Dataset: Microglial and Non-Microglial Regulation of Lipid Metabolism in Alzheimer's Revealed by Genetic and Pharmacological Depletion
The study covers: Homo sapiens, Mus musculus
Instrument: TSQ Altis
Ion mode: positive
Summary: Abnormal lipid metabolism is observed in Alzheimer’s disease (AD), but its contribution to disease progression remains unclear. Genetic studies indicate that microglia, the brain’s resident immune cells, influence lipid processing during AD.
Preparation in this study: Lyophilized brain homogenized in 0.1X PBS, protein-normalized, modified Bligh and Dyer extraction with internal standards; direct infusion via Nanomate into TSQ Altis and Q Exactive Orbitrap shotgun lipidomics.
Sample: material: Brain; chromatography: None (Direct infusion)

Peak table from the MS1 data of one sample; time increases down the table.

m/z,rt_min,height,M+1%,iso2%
685.3,0.92,3.4e5,-,-
619.0,0.92,3.3e5,-,-
897.5,0.92,3.3e5,-,-
529.3,0.93,1.8e6,54,-
580.4,0.93,5.4e5,-,-
533.1,0.93,4.8e5,-,-
512.8,0.93,4.3e5,-,-
588.1,0.93,3.5e5,-,-
626.4,0.93,3.4e5,-,-
612.7,0.93,3.3e5,-,-
958.5,0.93,3.1e5,-,-
643.4,0.93,3.0e5,-,-
901.5,0.93,2.9e5,-,-
635.4,0.93,2.9e5,-,-
602.5,0.93,2.9e5,-,-
821.3,0.94,5.9e5,-,-
624.7,0.94,5.3e5,-,-
753.1,0.94,4.6e5,-,-
598.6,0.94,3.5e5,-,-
716.5,0.94,3.4e5,-,-
592.0,0.94,3.4e5,-,-
623.5,0.94,3.3e5,-,-
914.1,0.94,3.2e5,-,-
819.9,0.94,3.2e5,-,-
972.4,0.94,3.1e5,-,-
939.5,0.94,2.8e5,-,-
565.2,0.95,1.2e6,-,-
564.3,0.95,7.1e5,-,-
509.3,0.95,5.6e5,-,-
776.2,0.95,4.9e5,-,-
927.6,0.95,4.1e5,-,-
588.8,0.95,4.0e5,-,-
601.2,0.95,4.0e5,-,-
560.4,0.95,3.8e5,-,-
583.9,0.95,3.7e5,-,-
747.3,0.95,3.6e5,-,-
956.5,0.95,3.3e5,-,-
654.7,0.95,3.3e5,-,-
582.4,0.95,3.2e5,-,-
619.5,0.95,3.1e5,-,-
